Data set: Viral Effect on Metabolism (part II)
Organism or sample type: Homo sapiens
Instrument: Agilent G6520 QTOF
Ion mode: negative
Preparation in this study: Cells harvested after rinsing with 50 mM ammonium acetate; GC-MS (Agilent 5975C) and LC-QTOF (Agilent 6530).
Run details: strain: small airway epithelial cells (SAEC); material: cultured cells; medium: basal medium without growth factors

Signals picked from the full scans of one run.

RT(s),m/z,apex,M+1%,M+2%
658,416.841,3.7e3,-,-
658,242.947,3.0e3,-,-
660,310.877,4.2e3,-,-
660,138.944,3.3e3,-,-
661,122.967,1.1e4,-,-
661,198.965,5.4e3,-,-
662,154.947,3.8e3,-,-
663,204.913,5.1e3,-,-
673,357.026,2.9e3,-,-
674,185.090,4.4e3,-,-
675,176.045,7.5e3,-,-
675,193.054,3.9e3,-,-
675,433.294,3.3e3,37,-
676,145.098,3.7e4,9,-
676,247.045,6.3e3,-,-
676,227.101,5.7e3,-,-
679,176.995,1.2e4,-,-
679,294.919,1.2e4,-,-
679,255.247,8.8e3,-,-
679,154.957,5.1e3,-,-
679,119.026,4.6e3,-,-
679,283.280,3.9e3,-,-
680,122.977,8.9e3,-,-
680,285.116,5.7e3,-,-
680,116.971,5.6e3,-,-
680,204.982,5.3e3,-,-
680,400.888,5.1e3,-,-
680,233.059,4.2e3,-,-
680,185.102,3.6e3,-,-
681,176.056,8.3e3,-,-
681,204.925,5.4e3,-,-
681,138.953,3.6e3,-,-
682,207.082,2.9e4,-,-
682,59.019,1.8e4,-,-
682,228.945,8.6e3,-,-
682,173.116,3.1e3,-,-
683,193.066,4.4e3,-,-
683,177.050,3.8e3,-,-
686,188.939,2.3e4,-,-
686,237.091,1.4e4,-,-
686,204.968,4.8e3,-,-
686,270.942,4.1e3,-,-
687,400.866,4.6e3,-,-
687,142.020,4.0e3,-,-
689,257.046,3.7e3,-,-
689,328.983,3.0e3,-,-
690,116.963,5.2e3,-,-
691,246.980,7.3e3,-,-
695,291.055,3.1e3,-,-
697,208.071,4.6e3,-,-
698,251.062,3.6e3,-,-
698,263.068,3.2e3,-,-
698,357.025,2.9e3,-,-
700,167.080,5.1e3,10,-
701,135.030,4.2e3,-,-
701,285.046,3.3e3,-,-
703,185.091,5.2e3,-,-
703,357.170,4.1e3,-,-
704,145.098,6.2e4,8,-
704,227.101,9.5e3,-,-
715,245.043,3.8e3,-,-
723,177.040,4.2e3,-,-
723,181.001,2.9e3,-,-
724,195.051,6.2e3,-,-
726,247.045,1.0e4,-,-
727,172.957,1.0e4,-,-
730,156.990,3.4e3,-,-
732,249.032,4.6e3,-,-
733,193.054,4.2e3,-,-
741,151.026,8.9e3,12,-
741,244.905,3.1e3,-,-
743,220.887,6.3e3,-,-
745,204.913,1.3e4,-,-
745,122.967,8.7e3,-,-
749,416.268,4.4e3,-,-
750,138.941,8.7e3,-,-
756,249.028,4.3e3,-,-
757,233.045,4.1e3,14,-
760,333.059,4.6e3,11,-
760,253.020,3.2e3,-,-
763,249.025,3.9e3,-,-
766,459.310,2.9e3,-,-
768,487.282,3.3e3,-,-
777,249.027,3.7e3,-,-
778,132.030,1.2e4,7,-
779,154.012,3.9e3,-,-
782,289.965,3.6e3,-,-
782,273.992,2.9e3,-,-
783,208.020,6.5e3,-,-
783,223.994,6.1e3,-,-
785,168.027,5.8e4,7,2
785,331.054,2.5e4,12,11
785,184.001,2.3e4,7,10
786,146.046,4.9e5,6,1
786,315.080,6.2e4,12,3
786,128.035,5.4e4,8,1
786,337.062,2.0e4,15,-
786,353.035,1.8e4,13,11
786,375.017,1.1e4,13,13
786,359.044,8.3e3,15,-
